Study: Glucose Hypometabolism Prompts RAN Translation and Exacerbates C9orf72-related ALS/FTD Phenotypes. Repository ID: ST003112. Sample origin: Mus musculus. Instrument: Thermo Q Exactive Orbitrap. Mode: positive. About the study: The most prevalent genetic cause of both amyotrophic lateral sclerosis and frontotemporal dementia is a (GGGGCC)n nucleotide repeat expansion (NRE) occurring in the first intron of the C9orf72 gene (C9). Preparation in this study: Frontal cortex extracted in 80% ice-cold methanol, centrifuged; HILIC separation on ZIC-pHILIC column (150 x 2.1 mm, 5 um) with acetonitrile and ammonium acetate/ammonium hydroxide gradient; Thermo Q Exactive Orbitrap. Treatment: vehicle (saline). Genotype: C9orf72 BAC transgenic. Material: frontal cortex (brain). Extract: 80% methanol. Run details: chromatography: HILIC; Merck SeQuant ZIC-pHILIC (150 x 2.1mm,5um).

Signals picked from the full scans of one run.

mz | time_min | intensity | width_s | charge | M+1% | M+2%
247.096 | 5.09 | 4.2e4 | 172 | - | - | -
144.138 | 5.11 | 2.4e5 | 13 | - | - | -
366.071 | 5.11 | 8.3e4 | 18 | - | - | -
494.016 | 5.11 | 3.4e4 | 12 | - | - | -
481.185 | 5.13 | 1.2e5 | 19 | - | - | -
115.069 | 5.13 | 8.9e4 | 5 | - | - | -
140.143 | 5.13 | 7.9e4 | 6 | - | - | -
448.073 | 5.13 | 7.1e4 | 23 | - | - | -
160.133 | 5.15 | 1.8e5 | 17 | - | - | -
573.145 | 5.15 | 7.0e4 | 19 | - | - | -
176.037 | 5.15 | 6.5e4 | 8 | - | - | -
174.112 | 5.15 | 2.7e4 | 22 | - | - | -
290.084 | 5.17 | 4.1e5 | 14 | - | - | -
565.167 | 5.17 | 3.1e5 | 15 | 1 | 29 | -
407.097 | 5.17 | 1.5e5 | 24 | - | - | -
192.137 | 5.17 | 1.1e5 | 29 | - | - | -
230.139 | 5.17 | 7.9e4 | 31 | - | - | -
461.179 | 5.17 | 7.4e4 | 12 | - | - | -
170.117 | 5.17 | 6.6e4 | 8 | - | - | -
187.122 | 5.17 | 4.0e4 | 29 | - | - | -
164.055 | 5.17 | 3.1e4 | 14 | - | - | -
71.011 | 5.17 | 2.8e4 | 12 | - | - | -
135.054 | 5.17 | 2.4e4 | 24 | - | - | -
587.148 | 5.19 | 2.6e5 | 15 | - | - | -
542.188 | 5.19 | 1.7e5 | 18 | - | - | -
250.051 | 5.19 | 1.6e5 | 13 | - | - | -
633.166 | 5.19 | 1.1e5 | 18 | - | - | -
73.028 | 5.19 | 1.0e5 | 7 | - | - | -
200.164 | 5.19 | 7.2e4 | 7 | - | - | -
278.210 | 5.19 | 6.4e4 | 26 | - | - | -
73.027 | 5.19 | 3.6e4 | 20 | - | - | -
133.048 | 5.19 | 3.0e4 | 16 | - | - | -
80.948 | 5.19 | 2.4e4 | 11 | - | - | -
583.176 | 5.21 | 6.5e4 | 4 | - | - | -
840.248 | 5.21 | 6.2e4 | 14 | - | - | -
153.101 | 5.21 | 2.8e4 | 8 | - | - | -
146.165 | 5.21 | 2.6e4 | 15 | - | - | -
350.093 | 5.23 | 1.2e5 | 14 | - | - | -
178.071 | 5.23 | 9.8e4 | 13 | - | - | -
110.060 | 5.23 | 8.7e4 | 6 | - | - | -
230.211 | 5.23 | 8.1e4 | 17 | - | - | -
73.028 | 5.23 | 8.0e4 | 8 | - | - | -
136.054 | 5.23 | 7.7e4 | 9 | - | - | -
122.547 | 5.23 | 2.7e4 | 18 | - | - | -
88.112 | 5.23 | 2.6e4 | 8 | - | - | -
311.113 | 5.25 | 1.3e5 | 20 | - | - | -
119.035 | 5.25 | 1.1e5 | 23 | - | - | -
144.174 | 5.25 | 9.4e4 | 16 | - | - | -
586.151 | 5.25 | 7.8e4 | 11 | - | - | -
144.065 | 5.25 | 7.4e4 | 6 | - | - | -
818.265 | 5.25 | 2.6e4 | 12 | - | - | -
224.163 | 5.27 | 4.0e5 | 35 | - | - | -
160.061 | 5.27 | 1.4e5 | 28 | - | - | -
564.170 | 5.27 | 8.9e4 | 13 | - | - | -
235.080 | 5.27 | 5.9e4 | 12 | - | - | -
71.012 | 5.27 | 5.5e4 | 11 | - | - | -
134.117 | 5.29 | 3.1e5 | 12 | - | - | -
84.063 | 5.29 | 3.0e5 | 76 | - | - | -
112.087 | 5.29 | 2.7e5 | 29 | - | - | -
172.115 | 5.29 | 9.0e4 | 18 | - | - | -
190.107 | 5.29 | 6.8e4 | 7 | - | - | -
216.195 | 5.29 | 6.2e4 | 8 | - | - | -
106.045 | 5.29 | 5.9e4 | 6 | - | - | -
210.087 | 5.31 | 1.0e5 | 18 | - | - | -
101.071 | 5.31 | 7.8e4 | 173 | - | - | -
180.101 | 5.31 | 7.0e4 | 12 | - | - | -
389.344 | 5.31 | 6.8e4 | 95 | - | - | -
230.185 | 5.31 | 5.3e4 | 11 | - | - | -
270.146 | 5.33 | 2.6e5 | 24 | - | - | -
136.112 | 5.33 | 2.3e5 | 23 | - | - | -
136.066 | 5.33 | 1.6e5 | 5 | - | - | -
139.050 | 5.33 | 8.8e4 | 17 | - | - | -
112.112 | 5.33 | 8.0e4 | 90 | - | - | -
514.191 | 5.33 | 7.7e4 | 7 | - | - | -
225.167 | 5.33 | 7.6e4 | 20 | - | - | -
194.084 | 5.33 | 7.2e4 | 11 | - | - | -
588.151 | 5.33 | 6.6e4 | 15 | - | - | -
257.112 | 5.33 | 6.1e4 | 10 | - | - | -
145.133 | 5.33 | 5.0e4 | 8 | - | - | -
137.067 | 5.33 | 4.0e4 | 6 | - | - | -
128.953 | 5.35 | 3.0e5 | 133 | - | - | -
136.056 | 5.35 | 2.8e5 | 11 | - | - | -
112.050 | 5.35 | 9.3e4 | 10 | - | - | -
295.102 | 5.35 | 5.3e4 | 8 | - | - | -
610.182 | 5.35 | 5.2e4 | 17 | - | - | -
71.012 | 5.35 | 2.4e4 | 7 | - | - | -
128.081 | 5.35 | 2.4e4 | 12 | - | - | -
144.927 | 5.37 | 9.0e4 | 29 | - | - | -
390.087 | 5.37 | 7.7e4 | 33 | - | - | -
138.068 | 5.37 | 4.7e4 | 10 | - | - | -
157.097 | 5.37 | 4.5e4 | 31 | - | - | -
229.154 | 5.39 | 3.5e5 | 13 | 1 | 12 | -
347.148 | 5.39 | 3.1e5 | 11 | - | - | -
276.179 | 5.39 | 1.7e5 | 13 | - | - | -
258.108 | 5.39 | 9.8e4 | 11 | - | - | -
254.174 | 5.39 | 6.4e4 | 36 | - | - | -
163.086 | 5.39 | 3.2e4 | 14 | - | - | -
238.170 | 5.39 | 2.8e4 | 5 | - | - | -
494.017 | 5.41 | 5.4e4 | 12 | - | - | -
180.076 | 5.41 | 4.4e4 | 7 | - | - | -
158.043 | 5.41 | 4.2e4 | 6 | - | - | -
373.078 | 5.41 | 3.5e4 | 7 | - | - | -
79.989 | 5.41 | 3.4e4 | 19 | - | - | -
224.185 | 5.41 | 3.3e4 | 14 | - | - | -
172.112 | 5.41 | 3.2e4 | 25 | - | - | -
166.086 | 5.43 | 1.8e5 | 15 | - | - | -
266.195 | 5.43 | 1.1e5 | 20 | - | - | -
168.945 | 5.43 | 5.0e4 | 14 | - | - | -
371.079 | 5.43 | 4.7e4 | 14 | - | - | -
301.139 | 5.43 | 4.3e4 | 9 | - | - | -
288.288 | 5.43 | 3.6e4 | 12 | - | - | -
239.009 | 5.43 | 3.4e4 | 9 | - | - | -
234.133 | 5.43 | 3.3e4 | 19 | - | - | -
257.148 | 5.43 | 2.8e4 | 14 | - | - | -
211.180 | 5.43 | 2.8e4 | 6 | - | - | -
84.057 | 5.45 | 5.7e4 | 10 | - | - | -
193.143 | 5.45 | 4.1e4 | 62 | - | - | -
775.482 | 5.45 | 2.9e4 | 15 | - | - | -
198.127 | 5.45 | 2.7e4 | 19 | - | - | -
213.112 | 5.45 | 2.6e4 | 13 | - | - | -
196.096 | 5.47 | 2.9e5 | 15 | 1 | 13 | -
381.161 | 5.47 | 2.1e5 | 9 | 1 | 14 | -
232.169 | 5.47 | 3.6e4 | 9 | - | - | -
204.195 | 5.47 | 3.0e4 | 20 | - | - | -
136.044 | 5.47 | 2.8e4 | 8 | - | - | -
249.120 | 5.50 | 3.7e5 | 9 | 1 | 11 | -
136.068 | 5.50 | 2.1e5 | 12 | - | - | -
186.123 | 5.50 | 1.3e5 | 108 | 1 | 11 | -
270.154 | 5.50 | 1.0e5 | 11 | - | - | -
136.069 | 5.50 | 7.8e4 | 14 | - | - | -
274.164 | 5.50 | 5.2e4 | 14 | - | - | -
400.242 | 5.50 | 4.9e4 | 19 | - | - | -
171.076 | 5.50 | 4.2e4 | 10 | - | - | -
371.166 | 5.50 | 3.5e4 | 6 | - | - | -
252.158 | 5.50 | 3.1e4 | 14 | - | - | -
206.153 | 5.50 | 3.0e4 | 26 | - | - | -
106.050 | 5.50 | 2.4e4 | 17 | - | - | -
253.127 | 5.52 | 4.5e4 | 10 | - | - | -
106.065 | 5.52 | 2.4e4 | 15 | - | - | -
114.061 | 5.54 | 3.3e5 | 12 | - | - | -
126.066 | 5.54 | 5.0e4 | 58 | - | - | -
213.159 | 5.54 | 4.0e4 | 20 | - | - | -
537.164 | 5.54 | 3.6e4 | 13 | - | - | -
137.107 | 5.54 | 3.4e4 | 21 | - | - | -
355.171 | 5.54 | 2.6e4 | 8 | - | - | -
244.932 | 5.54 | 2.5e4 | 18 | - | - | -
314.090 | 5.56 | 3.3e5 | 18 | 1 | 11 | -
199.122 | 5.56 | 9.8e4 | 23 | - | - | -
153.065 | 5.56 | 3.6e4 | 21 | - | - | -
79.029 | 5.58 | 1.7e5 | 238 | - | - | -
114.072 | 5.58 | 1.4e5 | 16 | - | - | -
227.134 | 5.58 | 1.2e5 | 16 | - | - | -
186.091 | 5.58 | 1.1e5 | 22 | - | - | -
271.091 | 5.58 | 6.1e4 | 13 | - | - | -
114.075 | 5.58 | 6.1e4 | 18 | - | - | -
264.195 | 5.58 | 6.1e4 | 16 | - | - | -
304.174 | 5.58 | 4.1e4 | 19 | - | - | -
179.117 | 5.58 | 3.8e4 | 12 | - | - | -
134.096 | 5.58 | 3.3e4 | 17 | - | - | -
142.159 | 5.58 | 2.6e4 | 27 | - | - | -
168.138 | 5.58 | 2.4e4 | 27 | - | - | -
270.169 | 5.60 | 4.5e5 | 15 | 1 | 15 | -
179.125 | 5.60 | 5.3e4 | 14 | - | - | -
195.148 | 5.60 | 3.1e4 | 15 | - | - | -
146.108 | 5.60 | 2.9e4 | 6 | - | - | -
176.106 | 5.60 | 2.8e4 | 10 | - | - | -
180.129 | 5.60 | 2.7e4 | 10 | - | - | -
197.128 | 5.60 | 2.7e4 | 28 | - | - | -
140.070 | 5.60 | 2.6e4 | 19 | - | - | -
172.075 | 5.60 | 2.5e4 | 12 | - | - | -
146.111 | 5.62 | 1.0e5 | 9 | - | - | -
146.123 | 5.62 | 8.7e4 | 16 | - | - | -
188.127 | 5.62 | 7.2e4 | 24 | - | - | -
289.046 | 5.62 | 6.1e4 | 10 | - | - | -
438.072 | 5.62 | 4.5e4 | 16 | - | - | -
94.065 | 5.62 | 3.4e4 | 41 | - | - | -
111.091 | 5.62 | 2.6e4 | 40 | - | - | -
753.468 | 5.62 | 2.6e4 | 13 | - | - | -
731.456 | 5.62 | 2.5e4 | 12 | - | - | -
170.096 | 5.65 | 2.9e5 | 25 | 1 | 15 | -
152.022 | 5.65 | 2.7e5 | 16 | - | - | -
177.074 | 5.65 | 2.6e5 | 16 | - | - | -
86.071 | 5.65 | 1.2e5 | 16 | - | - | -
158.029 | 5.65 | 7.7e4 | 13 | - | - | -
170.117 | 5.65 | 6.2e4 | 17 | - | - | -
122.547 | 5.65 | 5.3e4 | 9 | - | - | -
253.060 | 5.65 | 5.1e4 | 12 | - | - | -
173.116 | 5.65 | 4.4e4 | 25 | - | - | -
173.091 | 5.65 | 4.1e4 | 37 | - | - | -
327.007 | 5.65 | 3.7e4 | 14 | - | - | -
233.149 | 5.65 | 3.2e4 | 13 | - | - | -
218.050 | 5.65 | 3.2e4 | 12 | - | - | -
440.069 | 5.65 | 3.2e4 | 9 | - | - | -
154.020 | 5.65 | 2.8e4 | 10 | - | - | -
165.102 | 5.65 | 2.6e4 | 18 | - | - | -
118.065 | 5.65 | 2.5e4 | 21 | - | - | -
178.122 | 5.67 | 3.3e5 | 25 | - | - | -
155.092 | 5.67 | 2.3e5 | 16 | - | - | -
87.044 | 5.67 | 8.5e4 | 19 | - | - | -
217.014 | 5.67 | 7.2e4 | 16 | - | - | -
279.130 | 5.67 | 6.4e4 | 13 | - | - | -
211.136 | 5.67 | 6.2e4 | 18 | - | - | -
169.133 | 5.67 | 4.0e4 | 51 | - | - | -
203.138 | 5.67 | 3.3e4 | 16 | - | - | -
284.170 | 5.67 | 3.3e4 | 26 | - | - | -
164.070 | 5.67 | 3.2e4 | 14 | - | - | -
182.144 | 5.67 | 3.0e4 | 15 | - | - | -
199.056 | 5.67 | 2.9e4 | 10 | - | - | -
233.058 | 5.67 | 2.6e4 | 10 | - | - | -
354.283 | 5.67 | 2.6e4 | 40 | - | - | -
148.042 | 5.69 | 1.0e5 | 13 | - | - | -
262.980 | 5.69 | 4.5e4 | 23 | - | - | -
228.231 | 5.69 | 4.4e4 | 79 | - | - | -
243.144 | 5.69 | 2.5e4 | 9 | - | - | -
360.154 | 5.69 | 2.4e4 | 10 | - | - | -
176.037 | 5.71 | 5.8e4 | 14 | - | - | -
146.122 | 5.71 | 5.2e4 | 19 | - | - | -
147.114 | 5.71 | 5.1e4 | 22 | - | - | -
240.032 | 5.71 | 2.6e4 | 9 | - | - | -
248.163 | 5.73 | 4.2e4 | 41 | - | - | -
123.091 | 5.73 | 3.6e4 | 89 | - | - | -
220.001 | 5.73 | 3.5e4 | 10 | - | - | -
148.124 | 5.73 | 3.4e4 | 17 | - | - | -
192.101 | 5.73 | 2.5e4 | 19 | - | - | -
166.072 | 5.75 | 2.3e5 | 18 | 1 | 8 | -
322.909 | 5.75 | 4.2e4 | 12 | - | - | -
187.180 | 5.75 | 3.7e4 | 60 | - | - | -
97.039 | 5.75 | 3.3e4 | 36 | - | - | -
231.144 | 5.75 | 3.2e4 | 19 | - | - | -
219.012 | 5.75 | 3.1e4 | 21 | - | - | -
130.122 | 5.78 | 2.9e5 | 22 | - | - | -
207.077 | 5.78 | 3.2e4 | 15 | - | - | -
188.106 | 5.78 | 2.6e4 | 21 | - | - | -
189.138 | 5.78 | 2.6e4 | 30 | - | - | -
230.230 | 5.78 | 2.5e4 | 28 | - | - | -
179.994 | 5.78 | 2.4e4 | 10 | - | - | -
150.091 | 5.80 | 3.8e5 | 18 | - | - | -
108.068 | 5.80 | 8.9e4 | 80 | - | - | -
251.184 | 5.80 | 4.3e4 | 31 | - | - | -
159.091 | 5.80 | 3.0e4 | 18 | - | - | -
218.147 | 5.82 | 4.9e4 | 13 | - | - | -
93.044 | 5.82 | 2.4e4 | 12 | - | - | -
163.123 | 5.84 | 6.5e4 | 26 | - | - | -
154.122 | 5.84 | 3.3e4 | 47 | - | - | -
158.081 | 5.84 | 2.5e4 | 24 | - | - | -
175.111 | 5.84 | 2.4e4 | 12 | - | - | -
366.151 | 5.86 | 1.2e5 | 9 | - | - | -
208.096 | 5.86 | 8.7e4 | 15 | - | - | -
339.140 | 5.86 | 3.1e4 | 6 | - | - | -
470.990 | 5.86 | 2.5e4 | 10 | - | - | -
181.133 | 5.86 | 2.4e4 | 24 | - | - | -
555.090 | 5.88 | 4.6e4 | 15 | - | - | -
100.039 | 5.88 | 3.8e4 | 22 | - | - | -
311.021 | 5.88 | 3.7e4 | 21 | - | - | -
198.112 | 5.88 | 2.9e4 | 19 | - | - | -
160.169 | 5.88 | 2.6e4 | 24 | - | - | -
323.137 | 5.90 | 1.3e5 | 10 | - | - | -
325.153 | 5.90 | 9.9e4 | 9 | - | - | -
90.091 | 5.90 | 8.8e4 | 56 | - | - | -
134.081 | 5.90 | 8.5e4 | 11 | - | - | -
275.074 | 5.90 | 8.1e4 | 11 | - | - | -
268.118 | 5.90 | 6.5e4 | 18 | - | - | -
200.106 | 5.90 | 4.2e4 | 23 | - | - | -
291.047 | 5.90 | 3.6e4 | 12 | - | - | -
228.195 | 5.90 | 3.0e4 | 29 | - | - | -
184.107 | 5.90 | 2.8e4 | 28 | - | - | -
294.143 | 5.90 | 2.7e4 | 14 | - | - | -
408.241 | 5.90 | 2.6e4 | 8 | - | - | -
268.131 | 5.93 | 3.3e5 | 11 | 1 | 8 | -
216.170 | 5.93 | 2.4e5 | 13 | 1 | 12 | -
138.054 | 5.93 | 1.4e5 | 18 | - | - | -
270.147 | 5.93 | 1.1e5 | 17 | - | - | -
148.112 | 5.93 | 1.0e5 | 21 | - | - | -
250.179 | 5.93 | 8.1e4 | 17 | - | - | -
126.091 | 5.93 | 6.8e4 | 37 | - | - | -
146.153 | 5.93 | 6.6e4 | 33 | - | - | -
371.031 | 5.93 | 6.3e4 | 9 | - | - | -
113.034 | 5.93 | 5.4e4 | 17 | - | - | -
153.138 | 5.93 | 4.7e4 | 23 | - | - | -
311.145 | 5.93 | 4.7e4 | 10 | - | - | -
226.081 | 5.93 | 4.6e4 | 10 | - | - | -
169.097 | 5.93 | 4.6e4 | 23 | - | - | -
268.091 | 5.93 | 4.2e4 | 10 | - | - | -
239.138 | 5.93 | 4.2e4 | 20 | - | - | -
245.076 | 5.93 | 3.6e4 | 13 | - | - | -
162.008 | 5.93 | 2.9e4 | 37 | - | - | -
258.094 | 5.93 | 2.4e4 | 8 | - | - | -
148.096 | 5.95 | 2.1e5 | 20 | - | - | -
477.175 | 5.95 | 9.8e4 | 9 | - | - | -
384.070 | 5.95 | 6.5e4 | 19 | - | - | -
268.115 | 5.95 | 5.8e4 | 19 | - | - | -
255.133 | 5.95 | 5.1e4 | 13 | - | - | -
248.035 | 5.95 | 4.1e4 | 10 | - | - | -
372.076 | 5.95 | 3.5e4 | 26 | - | - | -
405.198 | 5.95 | 3.2e4 | 14 | - | - | -
771.160 | 5.95 | 3.0e4 | 10 | - | - | -
267.058 | 5.95 | 2.9e4 | 9 | - | - | -
122.547 | 5.95 | 2.8e4 | 15 | - | - | -
289.039 | 5.97 | 2.7e5 | 18 | 1 | 10 | -
250.050 | 5.97 | 2.5e5 | 10 | 1 | 6 | 9
210.079 | 5.97 | 1.9e5 | 10 | - | - | -
340.135 | 5.97 | 1.4e5 | 11 | - | - | -
232.061 | 5.97 | 1.4e5 | 10 | - | - | -
479.190 | 5.97 | 1.4e5 | 11 | 1 | 18 | -
533.109 | 5.97 | 5.7e4 | 14 | - | - | -
268.088 | 5.97 | 5.3e4 | 17 | - | - | -
305.013 | 5.97 | 5.2e4 | 18 | - | - | -
310.175 | 5.97 | 5.0e4 | 24 | - | - | -
212.148 | 5.97 | 4.6e4 | 47 | - | - | -
190.179 | 5.97 | 3.5e4 | 22 | - | - | -
156.101 | 5.97 | 3.3e4 | 37 | - | - | -
478.145 | 5.97 | 3.2e4 | 10 | - | - | -
134.117 | 5.97 | 3.1e4 | 13 | - | - | -
327.066 | 5.97 | 3.0e4 | 10 | - | - | -
196.107 | 5.97 | 3.0e4 | 11 | - | - | -
275.102 | 5.97 | 2.9e4 | 13 | - | - | -
241.165 | 5.97 | 2.7e4 | 14 | - | - | -
247.110 | 5.99 | 2.9e5 | 14 | 1 | 12 | -
146.980 | 5.99 | 1.6e5 | 46 | - | - | -
357.212 | 5.99 | 5.4e4 | 16 | - | - | -
367.091 | 5.99 | 4.2e4 | 8 | - | - | -
242.151 | 5.99 | 3.7e4 | 20 | - | - | -
204.122 | 5.99 | 3.7e4 | 27 | - | - | -
160.096 | 5.99 | 3.7e4 | 18 | - | - | -
144.982 | 6.01 | 3.7e5 | 46 | - | - | -
368.136 | 6.01 | 1.1e5 | 11 | - | - | -
190.107 | 6.01 | 6.9e4 | 19 | - | - | -
298.114 | 6.01 | 5.0e4 | 13 | - | - | -
143.117 | 6.01 | 4.3e4 | 25 | - | - | -
325.016 | 6.01 | 4.2e4 | 17 | - | - | -
132.076 | 6.01 | 3.9e4 | 24 | - | - | -
194.084 | 6.01 | 3.3e4 | 26 | - | - | -
316.185 | 6.01 | 2.7e4 | 14 | - | - | -
261.120 | 6.01 | 2.6e4 | 8 | - | - | -
189.123 | 6.03 | 2.0e5 | 13 | - | - | -
174.112 | 6.03 | 5.7e4 | 20 | - | - | -
214.073 | 6.03 | 4.4e4 | 6 | - | - | -
356.124 | 6.03 | 3.8e4 | 9 | - | - | -
175.118 | 6.03 | 3.2e4 | 13 | - | - | -
212.084 | 6.03 | 3.0e4 | 25 | - | - | -
162.076 | 6.03 | 3.0e4 | 26 | - | - | -
172.096 | 6.03 | 2.7e4 | 29 | - | - | -
234.133 | 6.03 | 2.5e4 | 22 | - | - | -
334.142 | 6.05 | 1.7e5 | 14 | - | - | -
215.069 | 6.05 | 1.7e5 | 9 | - | - | -
189.073 | 6.05 | 1.1e5 | 11 | - | - | -
176.128 | 6.05 | 8.0e4 | 20 | - | - | -
322.106 | 6.05 | 3.6e4 | 10 | - | - | -
269.148 | 6.05 | 3.3e4 | 11 | - | - | -
128.081 | 6.05 | 3.3e4 | 25 | - | - | -
187.107 | 6.05 | 2.9e4 | 29 | - | - | -
215.138 | 6.07 | 2.2e5 | 14 | 1 | 11 | -
315.101 | 6.07 | 6.9e4 | 8 | - | - | -
367.139 | 6.07 | 2.8e4 | 8 | - | - | -
214.144 | 6.07 | 2.6e4 | 32 | - | - | -
309.150 | 6.10 | 2.6e5 | 10 | - | - | -
222.148 | 6.10 | 2.0e5 | 18 | 1 | 14 | -
404.141 | 6.10 | 1.7e5 | 11 | 1 | 18 | -
132.065 | 6.10 | 7.9e4 | 15 | - | - | -
351.173 | 6.10 | 6.7e4 | 8 | - | - | -
410.179 | 6.10 | 4.3e4 | 9 | - | - | -
350.176 | 6.10 | 4.1e4 | 6 | - | - | -
314.105 | 6.10 | 3.9e4 | 6 | - | - | -
175.044 | 6.10 | 3.8e4 | 9 | - | - | -
409.182 | 6.10 | 3.5e4 | 8 | - | - | -
237.051 | 6.10 | 3.1e4 | 6 | - | - | -
147.076 | 6.10 | 2.7e4 | 24 | - | - | -
611.182 | 6.10 | 2.6e4 | 38 | - | - | -
186.112 | 6.10 | 2.4e4 | 22 | - | - | -
137.039 | 6.12 | 3.6e5 | 9 | - | - | -
240.108 | 6.12 | 3.0e5 | 10 | 1 | 9 | -
137.038 | 6.12 | 1.2e5 | 18 | - | - | -
232.048 | 6.12 | 9.6e4 | 11 | - | - | -
167.081 | 6.12 | 9.5e4 | 39 | - | - | -
313.090 | 6.12 | 9.0e4 | 10 | - | - | -
176.164 | 6.12 | 6.8e4 | 18 | - | - | -
307.150 | 6.12 | 6.5e4 | 15 | - | - | -
272.099 | 6.12 | 5.7e4 | 10 | - | - | -
193.087 | 6.12 | 5.6e4 | 11 | - | - | -
293.120 | 6.12 | 5.2e4 | 8 | - | - | -
209.117 | 6.12 | 5.1e4 | 8 | - | - | -
308.154 | 6.12 | 4.4e4 | 8 | - | - | -
216.071 | 6.12 | 4.2e4 | 9 | - | - | -
84.044 | 6.12 | 3.7e4 | 78 | - | - | -
125.107 | 6.12 | 3.5e4 | 29 | - | - | -
257.099 | 6.12 | 2.9e4 | 22 | - | - | -
191.022 | 6.12 | 2.8e4 | 9 | - | - | -
198.127 | 6.12 | 2.4e4 | 6 | - | - | -
88.075 | 6.14 | 2.6e5 | 14 | - | - | -
112.087 | 6.14 | 2.3e5 | 34 | - | - | -
210.114 | 6.14 | 2.0e5 | 9 | - | - | -
314.087 | 6.14 | 1.8e5 | 11 | - | - | -
197.103 | 6.14 | 1.0e5 | 10 | - | - | -
159.022 | 6.14 | 9.6e4 | 16 | - | - | -
414.119 | 6.14 | 8.5e4 | 9 | - | - | -
174.091 | 6.14 | 8.2e4 | 16 | - | - | -
137.036 | 6.14 | 7.9e4 | 15 | - | - | -
103.086 | 6.14 | 7.4e4 | 28 | - | - | -
413.123 | 6.14 | 5.6e4 | 10 | - | - | -
269.160 | 6.14 | 5.3e4 | 14 | - | - | -
